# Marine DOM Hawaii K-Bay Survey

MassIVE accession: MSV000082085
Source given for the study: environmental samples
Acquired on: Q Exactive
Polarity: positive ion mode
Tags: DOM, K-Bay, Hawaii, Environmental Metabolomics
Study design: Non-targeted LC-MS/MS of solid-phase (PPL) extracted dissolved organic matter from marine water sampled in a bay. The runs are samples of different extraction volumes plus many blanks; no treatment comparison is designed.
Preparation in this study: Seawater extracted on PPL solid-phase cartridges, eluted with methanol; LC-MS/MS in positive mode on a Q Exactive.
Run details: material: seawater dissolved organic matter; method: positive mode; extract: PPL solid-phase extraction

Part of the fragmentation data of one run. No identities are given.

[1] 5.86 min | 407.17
173.096 <13> 283.133 <14> 297.148 <13> 301.143 <13> 343.154 <17> 371.148 <17> 373.166 <17> 389.158 <22> 391.182 <16> 407.168 <100>

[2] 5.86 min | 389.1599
105.070 <7> 109.065 <7> 135.081 <7> 157.102 <7> 161.096 <7> 213.147 <8> 227.106 <7> 343.154 <10> 371.148 <11> 389.159 <100>

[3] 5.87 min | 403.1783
83.049 <9> 93.070 <9> 109.065 <9> 173.096 <10> 191.107 <11> 309.133 <10> 363.142 <9> 385.168 <15> 386.161 <9> 403.177 <100>

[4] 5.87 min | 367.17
163.133 <76> 243.138 <49> 259.133 <48> 305.137 <60> 333.133 <68> 333.170 <54> 344.116 <51> 349.165 <51> 351.143 <73> 367.174 <100>

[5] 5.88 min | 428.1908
287.128 <52> 315.122 <51> 333.133 <60> 347.149 <67> 351.144 <56> 365.161 <65> 375.142 <48> 393.150 <100> 393.202 <58> 411.170 <69>

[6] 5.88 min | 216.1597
81.070 <8> 93.070 <8> 97.065 <8> 107.086 <13> 135.117 <30> 152.144 <23> 153.128 <17> 170.154 <9> 198.149 <100> 199.152 <16>

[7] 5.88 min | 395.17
173.096 <37> 271.133 <36> 315.159 <57> 331.153 <39> 333.170 <47> 361.127 <42> 361.165 <71> 377.160 <49> 379.179 <50> 395.170 <100>

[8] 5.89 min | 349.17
229.123 <66> 243.138 <70> 271.133 <66> 285.148 <91> 303.159 <86> 313.143 <68> 331.154 <100> 332.152 <82> 333.132 <73> 333.170 <65>

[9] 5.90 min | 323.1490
121.065 <33> 173.096 <22> 243.138 <23> 245.116 <30> 259.133 <30> 277.143 <25> 289.143 <35> 305.138 <35> 307.154 <38> 323.147 <100>

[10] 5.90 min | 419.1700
83.049 <9> 95.049 <9> 109.065 <12> 133.101 <9> 135.080 <9> 157.102 <9> 357.170 <10> 401.157 <19> 402.160 <10> 419.169 <100>

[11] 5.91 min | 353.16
101.060 <57> 163.133 <66> 229.123 <41> 273.148 <49> 277.107 <38> 289.143 <43> 319.154 <75> 335.149 <42> 337.164 <68> 353.159 <100>

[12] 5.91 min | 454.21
341.139 <47> 345.137 <79> 359.150 <62> 373.165 <70> 377.165 <83> 391.179 <50> 401.157 <59> 419.170 <100> 437.184 <63> 447.347 <47>

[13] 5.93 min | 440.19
299.127 <58> 317.139 <61> 327.123 <57> 345.134 <73> 359.149 <86> 359.187 <53> 377.159 <77> 387.137 <53> 405.149 <100> 423.158 <68>

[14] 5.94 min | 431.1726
81.070 <7> 107.085 <8> 109.064 <7> 119.086 <9> 121.065 <9> 161.095 <7> 177.090 <7> 397.144 <10> 413.157 <7> 431.172 <100>

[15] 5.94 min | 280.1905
79.054 <13> 81.070 <78> 109.065 <41> 154.123 <27> 172.133 <20> 203.107 <8> 217.123 <9> 235.132 <8> 263.128 <13> 280.191 <100>

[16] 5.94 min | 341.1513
109.065 <23> 119.086 <19> 123.080 <24> 159.117 <19> 307.117 <22> 307.153 <37> 318.114 <23> 325.133 <20> 325.159 <20> 341.149 <100>

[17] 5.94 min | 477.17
95.049 <13> 107.085 <15> 119.086 <13> 171.117 <13> 397.164 <13> 415.174 <13> 443.168 <15> 447.345 <15> 461.182 <12> 477.167 <100>

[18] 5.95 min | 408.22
155.070 <54> 299.127 <54> 327.159 <79> 331.154 <50> 345.134 <84> 345.171 <63> 373.167 <100> 377.167 <58> 391.129 <71> 391.180 <99>

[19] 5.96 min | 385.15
195.063 <25> 196.066 <3> 213.073 <34> 214.077 <4> 281.099 <31> 282.102 <5> 299.109 <28> 300.112 <5> 351.143 <5> 385.147 <100>

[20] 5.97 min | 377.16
271.133 <12> 285.148 <11> 299.127 <11> 313.142 <15> 331.155 <14> 332.150 <11> 359.149 <24> 360.144 <12> 361.165 <18> 377.158 <100>

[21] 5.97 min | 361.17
81.070 <53> 119.086 <56> 135.081 <49> 145.101 <50> 255.139 <61> 297.146 <74> 315.159 <81> 321.131 <50> 343.155 <100> 344.151 <81>

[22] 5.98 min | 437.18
95.049 <17> 173.096 <19> 227.106 <17> 313.142 <18> 343.155 <18> 357.170 <31> 403.180 <39> 419.172 <22> 421.196 <21> 437.181 <100>

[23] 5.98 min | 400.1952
109.065 <50> 301.143 <76> 305.138 <66> 319.154 <81> 337.165 <54> 347.149 <61> 365.161 <100> 366.163 <52> 383.179 <56> 400.193 <52>

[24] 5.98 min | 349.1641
157.102 <17> 229.122 <17> 243.138 <18> 285.148 <25> 303.159 <25> 315.158 <18> 331.154 <36> 332.153 <19> 333.170 <22> 349.164 <100>

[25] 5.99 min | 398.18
99.044 <54> 215.108 <53> 257.117 <48> 303.122 <55> 317.138 <68> 317.175 <55> 335.149 <84> 363.144 <100> 363.181 <79> 381.151 <87>

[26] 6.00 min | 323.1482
145.101 <28> 171.117 <30> 217.123 <41> 231.137 <36> 245.118 <36> 259.133 <43> 277.143 <29> 305.137 <39> 307.153 <37> 323.148 <100>

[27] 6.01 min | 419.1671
107.086 <8> 159.081 <8> 211.112 <7> 267.139 <8> 357.170 <9> 358.007 <15> 385.164 <9> 401.157 <14> 403.181 <10> 419.170 <100>

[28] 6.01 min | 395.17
271.133 <36> 315.159 <58> 331.153 <41> 333.170 <42> 343.154 <44> 361.165 <84> 377.160 <42> 379.133 <39> 379.179 <58> 395.170 <100>

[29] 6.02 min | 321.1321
157.101 <25> 159.117 <21> 171.116 <22> 173.096 <24> 229.097 <23> 257.153 <21> 303.123 <20> 303.159 <46> 304.156 <24> 321.132 <100>

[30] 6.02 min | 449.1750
109.065 <13> 145.101 <13> 147.080 <13> 325.143 <13> 385.164 <13> 387.180 <15> 415.179 <19> 433.187 <13> 447.347 <16> 449.181 <100>

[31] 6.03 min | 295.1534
107.086 <36> 129.091 <42> 175.112 <37> 203.106 <35> 217.122 <39> 231.138 <32> 235.096 <50> 277.143 <46> 278.139 <42> 295.152 <100>

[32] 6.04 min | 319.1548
84.081 <23> 119.086 <20> 157.101 <21> 171.116 <24> 213.127 <23> 255.137 <23> 273.148 <24> 301.144 <26> 302.142 <22> 319.154 <100>

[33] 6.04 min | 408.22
87.044 <44> 267.137 <43> 285.148 <44> 327.159 <63> 331.153 <47> 345.170 <65> 373.122 <51> 373.168 <83> 391.136 <46> 391.179 <100>

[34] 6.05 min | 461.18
89.060 <13> 107.085 <16> 109.065 <20> 119.086 <15> 133.101 <15> 135.080 <13> 161.096 <15> 399.179 <13> 443.170 <19> 461.180 <100>

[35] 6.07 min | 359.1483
95.086 <45> 107.086 <55> 133.101 <45> 185.096 <48> 243.159 <67> 255.138 <46> 297.148 <52> 315.159 <72> 343.155 <100> 344.154 <60>

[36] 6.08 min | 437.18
109.065 <15> 229.122 <17> 343.154 <15> 357.170 <21> 375.138 <14> 375.185 <16> 403.180 <26> 419.167 <16> 421.195 <18> 437.181 <100>

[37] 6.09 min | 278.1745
79.054 <11> 81.070 <75> 82.073 <6> 107.086 <9> 109.065 <41> 126.091 <4> 152.107 <12> 153.091 <5> 170.118 <21> 278.175 <100>

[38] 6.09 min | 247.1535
111.044 <5> 113.060 <100> 114.063 <10> 117.091 <3> 124.087 <39> 167.070 <4> 187.112 <4> 202.123 <4> 230.117 <5> 230.190 <3>

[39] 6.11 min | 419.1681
93.070 <9> 121.101 <8> 161.097 <9> 216.175 <12> 355.155 <8> 357.169 <8> 373.166 <9> 401.153 <12> 401.199 <9> 419.170 <100>

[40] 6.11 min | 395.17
299.127 <38> 315.159 <56> 331.154 <37> 333.170 <33> 343.154 <39> 361.127 <33> 361.165 <69> 377.157 <40> 379.178 <53> 395.169 <100>

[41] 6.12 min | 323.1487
101.060 <28> 128.070 <26> 203.106 <28> 217.123 <27> 231.138 <26> 259.132 <30> 277.143 <26> 305.137 <44> 307.153 <33> 323.147 <100>

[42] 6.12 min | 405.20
216.175 <100> 341.175 <49> 343.153 <44> 361.166 <40> 369.169 <39> 371.148 <37> 387.143 <38> 387.186 <78> 388.180 <57> 389.161 <42>

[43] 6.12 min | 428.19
109.065 <53> 287.128 <51> 333.133 <44> 347.149 <76> 365.161 <65> 375.138 <45> 375.187 <50> 379.140 <46> 393.152 <100> 411.168 <51>

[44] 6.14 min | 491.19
83.049 <19> 93.070 <15> 105.070 <19> 109.065 <17> 123.080 <18> 135.080 <18> 159.080 <16> 173.096 <19> 213.091 <16> 491.185 <100>

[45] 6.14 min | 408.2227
87.044 <69> 155.070 <69> 271.133 <47> 285.148 <50> 313.143 <47> 327.159 <53> 345.171 <72> 373.165 <78> 391.129 <50> 391.178 <100>

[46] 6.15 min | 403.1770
93.070 <10> 95.049 <9> 95.086 <9> 109.065 <9> 119.086 <9> 157.102 <8> 357.171 <10> 385.165 <14> 386.161 <9> 403.174 <100>

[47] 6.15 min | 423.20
135.081 <39> 329.137 <35> 343.154 <59> 361.165 <62> 371.148 <39> 389.160 <100> 405.148 <40> 406.213 <39> 407.170 <64> 423.204 <52>

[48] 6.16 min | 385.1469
195.063 <25> 196.066 <3> 213.073 <35> 214.077 <4> 281.099 <31> 282.102 <5> 299.109 <28> 300.113 <7> 351.144 <2> 385.147 <100>

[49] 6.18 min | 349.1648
150.055 <35> 243.139 <23> 271.133 <20> 285.148 <27> 303.159 <27> 315.159 <22> 331.154 <30> 332.153 <20> 333.170 <27> 349.164 <100>

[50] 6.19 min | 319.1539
119.086 <21> 136.076 <21> 171.117 <19> 173.096 <19> 199.112 <18> 255.138 <18> 273.148 <24> 301.143 <30> 302.175 <32> 319.153 <100>

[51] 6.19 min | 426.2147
119.086 <56> 285.149 <58> 327.159 <61> 331.154 <73> 345.169 <82> 363.183 <77> 373.165 <63> 391.138 <60> 391.181 <100> 409.188 <74>

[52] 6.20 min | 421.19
95.049 <16> 241.122 <14> 299.127 <13> 339.159 <14> 343.155 <15> 359.186 <15> 387.184 <20> 403.176 <23> 405.154 <14> 421.184 <100>

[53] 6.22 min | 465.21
95.049 <66> 107.086 <71> 109.065 <79> 119.086 <63> 121.101 <61> 403.176 <79> 417.154 <61> 431.166 <100> 447.345 <90> 449.181 <65>

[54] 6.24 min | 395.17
215.107 <42> 271.133 <39> 315.159 <72> 333.170 <55> 343.154 <52> 361.127 <38> 361.165 <93> 377.160 <40> 379.178 <67> 395.169 <100>

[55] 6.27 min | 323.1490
101.060 <73> 115.075 <73> 119.085 <34> 157.102 <35> 171.117 <34> 217.122 <32> 289.143 <48> 305.138 <44> 307.154 <44> 323.147 <100>

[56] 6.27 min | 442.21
109.065 <60> 161.096 <54> 343.155 <54> 347.149 <75> 361.165 <93> 375.144 <56> 379.176 <55> 389.157 <59> 393.155 <64> 407.170 <100>

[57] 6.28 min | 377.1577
229.123 <13> 271.132 <14> 299.127 <12> 313.143 <18> 315.158 <15> 331.154 <18> 343.153 <13> 359.148 <20> 361.166 <24> 377.158 <100>

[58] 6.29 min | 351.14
157.101 <26> 164.071 <29> 287.164 <36> 289.143 <33> 317.138 <40> 317.175 <49> 333.132 <26> 333.170 <40> 335.149 <59> 351.142 <100>

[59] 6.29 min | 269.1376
81.070 <19> 107.085 <19> 121.101 <20> 123.080 <23> 167.071 <29> 191.107 <19> 223.132 <28> 251.127 <55> 253.144 <17> 269.136 <100>

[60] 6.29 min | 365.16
241.123 <22> 273.149 <23> 301.143 <31> 303.158 <34> 331.152 <32> 343.113 <44> 347.149 <27> 347.186 <22> 349.165 <42> 365.158 <100>
